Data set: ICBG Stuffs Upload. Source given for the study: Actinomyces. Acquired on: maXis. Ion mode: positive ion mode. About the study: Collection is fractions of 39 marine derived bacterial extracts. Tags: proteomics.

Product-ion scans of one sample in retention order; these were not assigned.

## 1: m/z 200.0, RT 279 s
69.3  0.275
74.5  0.313
83.7  0.269
100.9  0.242
107.3  0.291
116.9  0.247
121.0  0.324
122.9  0.736
123.4  0.330
124.0  0.313
125.0  0.324
128.4  0.269
131.0  0.313
134.9  0.439
139.0  1.000
141.0  1.000
141.9  0.396
156.3  0.269
157.0  0.253
159.0  0.747
161.0  0.264
169.0  0.286
175.0  0.835
177.0  0.335
179.0  0.258
189.0  0.269
193.0  0.412
193.9  0.335

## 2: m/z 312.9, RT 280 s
78.1  0.201
92.2  0.117
95.0  0.196
96.9  0.207
141.0  0.246
142.9  0.179
160.5  0.184
178.9  0.201
200.9  0.168
209.9  0.218
212.9  0.162
214.9  0.235
220.9  0.279
233.4  0.156
237.0  0.268
237.1  0.240
257.8  0.229
257.9  0.229
258.9  0.190
260.9  0.229
270.5  0.173
276.9  0.687
294.9  1.000
296.9  0.274
296.9  0.224
296.9  0.235
302.4  0.190
312.9  0.240

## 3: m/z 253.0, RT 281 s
110.5  0.274
130.9  0.212
139.0  0.187
141.0  0.220
157.0  0.203
157.9  0.203
168.9  0.195
170.0  0.216
172.9  0.232
175.0  0.195
177.1  0.191
180.9  0.320
184.0  0.220
198.9  1.000
200.9  0.191
210.9  0.199
215.9  0.224
216.9  0.324
217.9  0.228
218.9  0.332
222.9  0.232
228.2  0.216
230.9  0.195
232.9  0.237
233.4  0.183
235.0  0.950
238.9  0.220
252.9  0.324

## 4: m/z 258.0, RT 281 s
48.7  0.246
68.9  0.420
104.9  0.297
105.1  0.341
134.9  0.384
142.1  0.413
152.1  0.362
157.0  0.283
173.0  0.217
176.9  0.370
182.0  0.362
182.9  0.297
186.9  0.370
194.9  0.348
198.9  0.804
201.9  0.232
204.9  0.348
208.9  0.246
210.9  0.507
212.9  0.362
216.9  0.696
217.9  0.348
218.9  0.529
234.9  0.304
235.0  0.355
237.0  1.000
253.0  0.420
255.0  0.283

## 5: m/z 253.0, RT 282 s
52.9  0.187
67.8  0.229
78.7  0.210
122.0  0.182
133.0  0.210
135.0  0.168
135.1  0.206
157.0  0.173
160.7  0.154
176.9  0.178
177.6  0.224
178.9  0.201
180.9  0.154
181.8  0.159
186.9  0.201
186.9  0.224
188.8  0.173
192.0  0.262
198.9  0.313
203.9  0.220
216.9  0.365
218.9  0.266
235.0  1.000
235.9  0.201
236.0  0.159
236.1  0.210
239.1  0.182
253.0  0.210

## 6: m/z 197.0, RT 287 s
55.4  0.189
63.5  0.184
67.8  0.124
114.3  0.184
116.9  0.244
118.9  0.175
120.9  0.143
120.9  0.346
123.3  0.203
135.9  0.152
139.0  0.442
141.0  0.194
144.3  0.166
145.5  0.143
147.5  0.083
153.0  0.143
156.9  0.235
157.0  0.724
158.0  0.152
159.0  0.147
164.0  0.221
175.0  1.000
177.0  0.392
178.0  0.147
181.0  0.106
182.0  0.180
193.0  0.277
194.9  0.138

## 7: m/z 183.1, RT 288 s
66.3  0.232
69.8  0.128
89.0  0.355
98.0  0.208
102.0  0.161
105.2  0.194
106.7  0.057
107.0  0.280
114.4  0.137
116.0  0.550
116.9  0.194
121.0  0.270
125.0  0.280
134.0  1.000
134.5  0.588
134.9  0.152
143.0  0.294
149.0  0.156
164.0  0.208
171.0  0.228

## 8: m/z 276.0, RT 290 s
55.2  0.491
107.6  0.371
134.9  0.586
135.9  0.396
148.1  0.491
148.9  0.276
161.0  0.431
170.9  0.276
171.7  0.319
180.9  0.284
182.0  0.379
182.1  0.509
182.9  0.388
194.9  0.767
195.9  0.328
198.9  0.491
208.9  0.319
210.9  0.302
212.9  0.535
216.9  1.000
217.4  0.405
219.0  0.328
224.4  0.345
235.0  0.905
244.9  0.457
248.9  0.362
253.0  0.750
261.9  0.440

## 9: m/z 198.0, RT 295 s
48.4  0.173
52.2  0.182
77.1  0.264
81.5  0.300
85.3  0.182
92.7  0.227
96.3  0.164
99.0  0.155
116.9  0.150
120.0  0.168
121.0  0.568
122.9  0.450
126.4  0.259
138.6  0.250
139.0  0.777
140.0  0.250
140.5  0.277
141.0  0.491
148.4  0.186
156.6  0.268
157.0  1.000
159.0  0.495
169.0  0.250
171.3  0.255
175.0  0.795
193.0  0.168
194.0  0.182
194.9  0.214

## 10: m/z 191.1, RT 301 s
78.9  0.298
108.9  0.355
116.9  1.000
118.5  0.153
127.0  0.427
134.9  0.234
136.5  0.427
139.0  0.403
139.1  0.282
153.0  0.484
160.9  0.282
171.0  0.266
173.0  0.468
174.0  0.460
175.0  0.282

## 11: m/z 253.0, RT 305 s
48.7  0.273
81.4  0.268
83.8  0.263
102.0  0.273
118.1  0.211
127.6  0.201
134.7  0.206
168.9  0.247
173.6  0.253
180.9  0.273
193.9  0.222
198.9  0.356
199.9  0.268
200.9  0.186
201.9  0.273
209.9  0.314
211.0  0.180
214.9  0.232
215.9  0.247
216.9  0.876
222.9  0.247
225.9  0.196
235.0  1.000
235.9  0.175
236.0  0.247
239.9  0.289
250.9  0.170
253.0  0.247

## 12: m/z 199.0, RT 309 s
71.8  0.216
84.0  0.245
85.1  0.281
107.0  0.258
116.9  0.192
120.9  0.270
121.0  0.245
121.9  0.222
122.9  0.222
134.9  0.216
139.0  0.461
140.0  0.204
141.0  0.311
142.0  0.395
150.3  0.281
151.5  0.281
152.9  0.335
157.0  0.671
158.0  0.270
159.0  0.629
163.0  0.323
164.0  0.198
174.1  0.299
175.0  1.000
176.0  0.311
177.0  0.515
189.0  0.240
193.0  0.287

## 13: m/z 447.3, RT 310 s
127.0  0.174
234.1  0.198
241.5  0.198
253.7  0.270
258.9  0.311
311.9  0.234
322.9  0.216
323.2  0.162
324.7  0.263
329.1  0.192
332.9  0.228
340.8  0.258
356.8  0.156
359.9  0.383
367.8  0.060
368.8  0.162
368.9  0.186
369.1  0.192
370.9  0.245
378.9  0.156
380.2  0.168
380.9  0.198
392.9  0.192
396.9  0.240
397.3  0.192
397.9  0.341
401.3  0.180
447.3  1.000

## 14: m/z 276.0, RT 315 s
67.0  0.476
100.3  0.336
106.3  0.287
132.9  0.266
134.9  0.252
153.1  0.350
184.9  0.322
194.9  0.252
196.9  0.371
198.9  0.581
199.9  0.343
200.9  0.280
202.2  0.266
208.9  0.245
208.9  0.280
216.9  0.476
221.4  0.371
227.9  0.252
230.9  0.280
234.9  1.000
235.0  0.252
236.9  0.273
238.0  0.315
239.9  0.371
248.9  0.322
253.0  0.259
255.0  0.245
255.9  0.217

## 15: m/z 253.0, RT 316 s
48.2  0.267
74.9  0.300
109.0  0.260
121.2  0.293
123.1  0.293
131.3  0.273
164.9  0.400
180.9  0.293
183.1  0.393
185.9  0.307
198.9  0.487
200.9  0.267
210.9  0.347
212.9  0.280
216.9  0.313
216.9  0.533
217.9  0.327
219.9  0.233
230.9  0.367
233.1  0.260
233.9  0.327
234.9  1.000
235.0  0.280
236.9  0.260
236.9  0.287
239.9  0.253
251.0  0.247
252.9  0.353

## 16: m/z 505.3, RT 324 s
139.1  0.165
231.3  0.256
272.9  0.186
292.9  0.190
318.9  0.103
328.9  0.087
332.9  0.157
342.1  0.244
354.9  0.136
368.8  0.141
369.0  0.066
369.2  0.041
370.9  0.157
380.8  0.178
392.8  0.165
395.3  0.136
395.8  0.269
400.8  0.074
425.8  0.128
426.9  0.120
462.8  0.141
503.4  0.165
505.3  1.000
505.5  0.099

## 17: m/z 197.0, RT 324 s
46.9  0.233
48.7  0.239
49.1  0.250
49.7  0.233
50.3  0.250
69.6  0.372
73.3  0.222
94.5  0.211
98.0  0.233
111.9  0.256
114.0  0.322
116.9  0.206
117.0  0.244
121.0  0.378
122.9  0.222
135.0  0.250
139.0  0.767
140.0  0.289
141.0  0.194
141.0  0.222
143.5  0.333
146.0  0.211
157.0  1.000
159.0  0.194
175.0  0.650
176.0  0.244
177.0  0.300
196.9  0.217

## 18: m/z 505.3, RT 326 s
143.5  0.107
164.9  0.194
245.1  0.214
256.9  0.135
260.9  0.155
265.0  0.111
274.2  0.155
274.9  0.194
278.1  0.163
313.1  0.222
316.8  0.155
318.3  0.206
318.9  0.099
323.4  0.131
342.9  0.175
361.4  0.254
364.3  0.151
375.8  0.107
376.8  0.214
381.9  0.147
407.0  0.119
429.8  0.135
440.8  0.107
449.2  0.107
462.9  0.159
465.3  0.119
502.2  0.151
505.3  1.000

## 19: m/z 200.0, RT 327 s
74.8  0.365
76.5  0.310
94.9  0.421
106.0  0.286
116.9  0.357
117.0  0.365
122.8  0.294
122.9  0.595
128.3  0.286
135.3  0.357
138.9  0.381
139.0  0.397
140.0  0.468
141.0  0.341
152.0  0.373
157.0  0.707
158.0  0.286
159.0  1.000
159.0  0.341
164.9  0.468
168.9  0.413
175.0  0.944
176.0  0.286
176.9  0.397
177.0  0.627
193.0  0.317
194.9  0.349
195.0  0.317

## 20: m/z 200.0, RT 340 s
52.2  0.250
87.0  0.283
90.8  0.275
95.3  0.408
100.0  0.350
107.0  0.600
107.0  0.483
112.6  0.308
121.0  0.683
122.9  0.375
126.3  0.258
134.9  0.325
135.7  0.383
136.9  0.325
138.9  0.692
139.0  0.283
140.0  0.283
141.0  0.517
144.1  0.300
151.0  0.425
157.0  0.333
159.0  0.650
171.0  0.408
175.0  0.333
175.0  0.433
176.0  1.000
177.0  0.683
194.9  0.542

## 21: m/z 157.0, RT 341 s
47.2  0.340
65.3  0.052
98.3  0.186
107.0  0.928
107.9  0.268
115.8  0.320
116.0  0.526
117.0  0.505
120.9  0.412
125.0  0.454
125.0  0.423
129.8  0.258
134.0  0.907
134.9  0.454
138.4  0.371
143.0  1.000
148.9  0.454
152.9  0.186
157.0  0.454

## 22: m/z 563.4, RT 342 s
117.1  0.264
185.1  0.209
189.1  0.143
212.1  0.170
227.0  0.264
259.0  0.170
302.4  0.297
305.0  0.242
314.9  0.225
328.8  0.247
345.8  0.225
359.3  0.143
373.9  0.253
374.9  0.225
409.4  0.132
416.9  0.231
423.3  0.170
440.1  0.220
463.8  0.286
491.7  0.154
502.8  0.192
518.0  0.181
530.9  0.176
559.2  0.159
561.5  0.126
563.4  0.819
563.4  1.000
563.5  0.275

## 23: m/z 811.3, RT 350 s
142.9  0.041
225.8  0.036
272.2  0.036
401.0  0.031
412.4  0.036
421.2  0.033
424.0  0.032
425.1  1.000
425.3  0.031
426.1  0.381
426.2  0.060
427.1  0.180
427.2  0.035
428.1  0.032

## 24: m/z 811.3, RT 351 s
69.6  0.042
103.7  0.044
109.1  0.035
129.0  0.035
142.7  0.032
371.1  0.031
374.1  0.037
407.5  0.033
409.2  0.048
410.2  0.031
416.6  0.039
423.2  0.031
425.1  1.000
425.2  0.038
426.1  0.289
427.1  0.191
427.3  0.043
428.1  0.031
428.2  0.031
446.4  0.060
550.7  0.034
582.7  0.033
594.8  0.038
784.2  0.038

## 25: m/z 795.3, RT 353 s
65.2  0.049
83.2  0.056
137.5  0.060
338.5  0.072
363.0  0.082
406.3  0.074
407.8  0.054
409.0  0.109
409.2  1.000
409.2  0.082
410.0  0.060
410.2  0.296
410.6  0.058
410.8  0.099
411.2  0.062
411.2  0.080
489.8  0.064
524.8  0.095
550.8  0.068
586.8  0.064
623.8  0.056
627.8  0.072
639.8  0.066
653.7  0.058
653.9  0.053
658.3  0.070
672.0  0.051
792.2  0.058

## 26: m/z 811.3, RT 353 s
62.6  0.214
215.1  0.183
302.5  0.107
403.2  0.165
409.2  0.192
419.2  0.161
420.6  0.147
425.1  1.000
426.1  0.134
426.3  0.121
427.1  0.152
427.9  0.058
436.8  0.134
462.9  0.174
475.8  0.107
478.7  0.130
527.1  0.098
531.9  0.165
586.8  0.165
625.4  0.237
626.7  0.201
628.2  0.241
645.2  0.268
645.7  0.201
691.8  0.121
756.1  0.143
773.1  0.116
811.6  0.076

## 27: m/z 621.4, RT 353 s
155.1  0.133
156.4  0.108
214.0  0.161
235.1  0.130
300.9  0.098
302.8  0.101
361.7  0.079
387.5  0.111
397.1  0.139
401.8  0.101
409.1  0.177
409.2  0.399
410.2  0.123
410.3  0.117
432.8  0.123
446.8  0.089
494.3  0.146
494.8  0.104
507.4  0.146
511.8  0.117
516.8  0.111
517.8  0.139
526.8  0.120
535.9  0.111
563.4  0.111
580.4  0.114
593.0  0.092
621.4  1.000

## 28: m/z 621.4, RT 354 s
186.1  0.066
232.9  0.165
311.1  0.099
331.2  0.110
365.2  0.179
409.2  0.157
410.2  0.128
421.8  0.095
437.0  0.114
439.8  0.117
450.2  0.117
460.9  0.168
466.2  0.077
478.8  0.073
480.8  0.150
490.4  0.168
492.8  0.150
494.3  0.110
517.2  0.059
536.4  0.165
545.0  0.066
556.8  0.103
559.1  0.150
618.3  0.088
619.3  0.084
619.6  0.128
621.4  1.000
621.5  0.223

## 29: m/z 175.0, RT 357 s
67.8  0.150
111.3  0.341
113.0  0.173
116.0  0.335
120.9  0.087
121.2  0.266
122.1  0.237
123.0  0.133
125.1  0.295
129.3  0.283
133.1  0.179
138.9  0.312
140.0  0.283
140.1  0.150
143.0  0.289
145.4  0.197
148.9  0.225
153.0  0.318
157.0  1.000
169.0  0.214
171.0  0.173
175.0  0.445

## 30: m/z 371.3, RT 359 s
85.3  0.100
108.0  0.134
109.1  0.171
119.0  0.044
181.1  0.122
193.4  0.040
194.2  0.078
238.9  0.128
254.0  0.053
257.1  0.128
268.1  0.100
268.3  1.000
269.2  0.037
269.3  0.168
269.3  0.153
270.5  0.062
296.9  0.115
301.9  0.059
336.9  0.075
341.2  0.125
352.9  0.103
354.9  0.109
363.0  0.084
369.3  0.131
371.2  0.084
371.3  0.106

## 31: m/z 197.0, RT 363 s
56.6  0.304
60.1  0.190
67.8  0.283
81.2  0.201
85.2  0.245
93.2  0.266
110.2  0.223
127.0  0.223
127.9  0.277
130.3  0.212
138.0  0.228
138.9  0.565
139.9  0.071
140.0  0.147
141.0  0.103
141.0  0.196
157.0  0.207
157.4  0.076
157.9  0.130
158.1  0.158
158.5  0.163
158.9  0.141
159.0  0.239
159.0  0.071
170.1  0.185
175.0  1.000
176.0  0.272
177.0  0.201

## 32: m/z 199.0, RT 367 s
64.7  0.289
73.5  0.340
89.2  0.283
98.4  0.258
104.8  0.421
108.7  0.365
114.0  0.390
116.0  0.340
121.0  0.258
122.9  0.358
137.1  0.245
138.5  0.296
138.9  1.000
139.9  0.365
141.0  0.371
141.0  0.314
142.0  0.226
142.9  0.239
151.0  0.258
157.0  0.283
159.0  0.579
169.0  0.283
172.1  0.233
175.0  0.251
175.0  0.296
175.0  0.340
177.0  0.289
183.0  0.327

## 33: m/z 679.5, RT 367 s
111.0  0.080
213.1  0.150
249.2  0.202
261.1  0.197
297.2  0.174
409.9  0.122
456.1  0.141
487.8  0.193
490.9  0.155
507.3  0.178
542.7  0.169
543.8  0.268
547.1  0.169
549.9  0.141
576.9  0.070
579.8  0.197
583.0  0.188
591.0  0.113
594.8  0.146
630.8  0.155
677.5  0.070
679.3  0.207
679.5  1.000

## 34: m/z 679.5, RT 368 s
189.1  0.323
211.8  0.146
247.0  0.197
271.0  0.162
272.2  0.172
292.9  0.187
324.1  0.131
360.9  0.222
371.2  0.197
392.9  0.146
393.3  0.131
439.2  0.101
449.1  0.126
451.5  0.056
454.1  0.061
459.2  0.116
461.1  0.146
461.2  0.187
479.8  0.222
494.8  0.101
509.8  0.146
528.8  0.177
559.8  0.141
582.7  0.126
583.7  0.151
597.8  0.116
679.5  1.000

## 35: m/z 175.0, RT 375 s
76.6  0.302
97.0  0.403
108.8  0.158
109.1  0.381
116.0  0.417
122.9  0.324
123.1  0.223
133.1  0.273
135.1  0.367
136.9  0.403
139.0  1.000
141.1  0.338
157.0  0.468
175.0  0.439

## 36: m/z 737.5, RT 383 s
129.1  0.205
139.1  0.232
162.6  0.222
206.0  0.189
207.1  0.260
240.9  0.151
316.9  0.157
333.1  0.216
346.1  0.281
370.1  0.211
385.2  0.135
394.9  0.184
492.2  0.243
525.8  0.157
526.0  0.141
542.6  0.168
564.3  0.195
569.7  0.103
571.7  0.189
594.8  0.205
606.8  0.157
607.7  0.146
624.8  0.130
676.7  0.238
682.7  0.146
693.8  0.168
708.4  0.178
737.5  1.000

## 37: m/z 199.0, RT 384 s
47.8  0.181
57.8  0.386
97.0  0.150
103.2  0.299
121.0  0.819
121.0  0.457
122.9  0.283
130.5  0.323
133.0  0.323
135.3  0.118
138.9  0.559
139.0  0.409
140.0  0.331
140.9  0.244
157.0  1.000
159.0  0.378
160.0  0.527
169.0  0.276
173.0  0.339
175.0  0.283
176.9  0.268
177.0  0.276
177.0  0.079
191.6  0.157
195.0  0.181
195.0  0.268

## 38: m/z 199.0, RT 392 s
50.6  0.381
52.8  0.400
58.2  0.048
69.5  0.333
77.0  0.390
89.9  0.190
107.0  0.419
121.0  0.362
122.9  0.286
125.0  0.324
138.9  0.409
138.9  0.428
139.3  0.171
139.9  0.286
145.5  0.457
157.0  1.000
158.0  0.352
159.0  0.419
160.3  0.190
171.5  0.095
172.1  0.448
175.0  0.409
175.6  0.105
176.0  0.362
177.0  0.419

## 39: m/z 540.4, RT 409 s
53.6  0.370
63.8  0.253
65.9  0.266
102.1  0.305
110.8  0.338
128.1  0.305
153.4  0.221
242.9  0.260
247.9  0.299
269.2  0.234
283.3  0.786
284.3  0.227
300.3  0.247
300.9  0.234
323.9  0.253
338.9  0.227
339.5  0.253
340.3  1.000
340.4  0.240
341.3  0.597
342.3  0.318
348.5  0.325
352.9  0.312
366.3  0.312
395.5  0.377
395.9  0.240
398.0  0.383
540.4  0.279

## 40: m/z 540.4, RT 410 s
46.7  0.145
78.5  0.138
79.4  0.148
102.1  0.250
116.4  0.151
120.0  0.112
128.1  0.128
147.1  0.112
152.6  0.112
156.1  0.112
166.0  0.110
242.9  0.125
278.0  0.122
283.3  1.000
284.3  0.299
328.9  0.115
331.2  0.117
337.0  0.125
339.5  0.161
340.3  0.444
341.3  0.209
347.5  0.117
365.2  0.125
366.3  0.133
366.4  0.128
370.0  0.115
414.0  0.120
424.5  0.145

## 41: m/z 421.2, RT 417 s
81.0  0.270
113.0  0.239
141.1  0.270
147.0  0.730
148.0  0.270
151.1  0.282
189.0  0.325
191.0  0.288
191.1  0.362
193.1  0.307
218.5  0.276
220.8  0.380
221.1  0.779
222.1  0.294
222.9  0.258
256.9  0.319
268.9  0.227
273.2  0.251
313.1  0.258
321.1  0.442
333.2  0.301
342.8  0.233
362.9  0.233
374.0  0.245
377.2  0.245
403.2  0.227
421.2  1.000
421.3  0.264

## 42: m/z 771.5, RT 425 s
159.0  0.397
227.0  0.173
251.1  0.332
259.1  0.173
291.2  0.178
294.1  0.178
362.9  0.159
366.9  0.173
386.2  0.196
414.3  0.178
428.9  0.164
463.2  0.196
474.8  0.164
508.3  0.159
518.8  0.201
527.2  0.168
551.0  0.159
579.9  0.257
657.4  0.159
664.4  0.276
670.7  0.224
674.2  0.215
683.7  0.164
687.5  0.173
768.0  0.210
771.2  0.192
771.4  0.182
771.5  1.000

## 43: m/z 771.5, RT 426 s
112.0  0.149
148.9  0.193
155.1  0.152
159.0  0.156
197.0  0.156
244.1  0.152
249.9  0.149
261.2  0.149
289.2  0.175
292.1  0.149
332.2  0.190
375.2  0.149
390.2  0.164
443.1  0.156
447.3  0.175
472.2  0.156
513.8  0.208
520.8  0.178
546.8  0.160
575.3  0.212
686.4  0.178
703.4  0.152
727.4  0.156
732.7  0.208
768.5  0.167
771.2  0.167
771.5  1.000
771.7  0.190

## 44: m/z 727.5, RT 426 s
147.1  0.136
156.1  0.208
184.1  0.186
221.1  0.195
271.2  0.259
271.3  0.148
283.3  0.174
288.9  0.182
345.2  0.148
347.2  0.136
359.0  0.178
387.3  0.199
392.1  0.220
417.4  0.148
463.3  0.195
464.2  0.144
470.3  0.199
476.8  0.186
480.9  0.140
492.3  0.178
535.8  0.195
579.8  0.186
627.3  0.174
667.5  0.153
680.8  0.157
707.5  0.178
725.4  0.161
727.5  1.000

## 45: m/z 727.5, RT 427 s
155.1  0.100
171.1  0.083
179.0  0.087
181.1  0.126
183.4  0.096
185.1  0.126
199.1  0.087
243.1  0.178
248.1  0.089
274.2  0.102
316.2  0.089
329.9  0.094
381.2  0.089
389.2  0.087
408.8  0.089
415.3  0.091
461.6  0.094
463.3  0.098
479.2  0.091
509.8  0.085
642.4  0.109
655.4  0.089
657.0  0.087
721.4  0.111
724.5  0.089
724.5  0.087
725.9  0.117
727.5  1.000

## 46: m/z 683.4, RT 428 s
111.0  0.147
139.1  0.151
155.1  0.220
172.2  0.131
227.0  0.139
245.1  0.178
254.0  0.143
258.1  0.197
271.1  0.170
277.0  0.139
279.2  0.162
315.2  0.151
331.2  0.127
333.1  0.228
375.2  0.131
391.2  0.201
399.1  0.143
445.2  0.139
452.8  0.166
470.9  0.170
481.1  0.131
547.8  0.208
595.4  0.127
595.7  0.151
597.3  0.158
598.5  0.127
683.4  1.000
683.8  0.182

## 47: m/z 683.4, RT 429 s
145.0  0.178
155.1  0.103
200.1  0.122
227.1  0.125
236.0  0.108
257.1  0.117
259.1  0.103
303.1  0.136
305.2  0.119
339.6  0.103
347.2  0.208
347.3  0.125
375.2  0.175
403.3  0.117
419.2  0.150
435.2  0.119
476.9  0.139
482.3  0.119
519.3  0.117
573.3  0.111
597.3  0.117
597.4  0.108
599.3  0.164
649.2  0.164
680.4  0.150
681.5  0.150
683.4  0.111
683.4  1.000

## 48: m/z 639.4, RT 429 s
61.3  0.144
69.4  0.117
95.0  0.128
111.9  0.161
119.1  0.136
163.1  0.125
171.1  0.156
175.1  0.142
199.1  0.139
227.1  0.125
227.2  0.114
232.9  0.142
283.3  0.142
296.2  0.117
301.1  0.147
344.9  0.156
348.2  0.122
354.9  0.164
362.9  0.108
379.0  0.125
382.9  0.122
391.2  0.122
401.3  0.117
462.8  0.133
497.8  0.103
522.9  0.133
553.3  0.153
639.4  1.000

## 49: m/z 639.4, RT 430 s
92.6  0.088
114.5  0.097
123.0  0.089
126.1  0.088
129.1  0.093
133.0  0.084
171.1  0.102
181.1  0.082
199.1  0.147
214.7  0.098
217.1  0.089
243.1  0.095
243.1  0.116
279.1  0.102
287.1  0.118
291.0  0.098
305.1  0.088
319.2  0.100
438.8  0.100
444.8  0.097
503.7  0.106
547.7  0.098
553.3  0.172
553.4  0.089
555.3  0.093
626.9  0.089
639.4  1.000
639.8  0.111

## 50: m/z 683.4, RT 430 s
159.0  0.208
209.1  0.139
209.1  0.241
241.9  0.157
243.1  0.222
271.2  0.227
300.9  0.162
302.1  0.181
439.2  0.167
445.3  0.157
494.8  0.241
513.8  0.167
526.8  0.153
530.4  0.269
543.4  0.157
555.9  0.185
578.3  0.194
594.4  0.157
597.3  0.241
611.4  0.144
613.3  0.185
623.4  0.157
644.5  0.204
675.8  0.144
681.0  0.162
681.8  0.259
683.4  1.000
683.7  0.199

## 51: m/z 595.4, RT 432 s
77.2  0.074
119.1  0.104
142.1  0.089
155.1  0.089
171.1  0.102
186.1  0.095
213.1  0.093
218.1  0.074
232.1  0.085
243.1  0.080
260.1  0.076
289.4  0.076
334.3  0.106
334.7  0.082
341.2  0.106
361.2  0.080
389.2  0.076
413.2  0.078
430.8  0.093
459.2  0.093
471.3  0.078
496.7  0.111
509.3  0.161
519.9  0.082
522.8  0.085
523.3  0.080
595.4  1.000
595.8  0.091
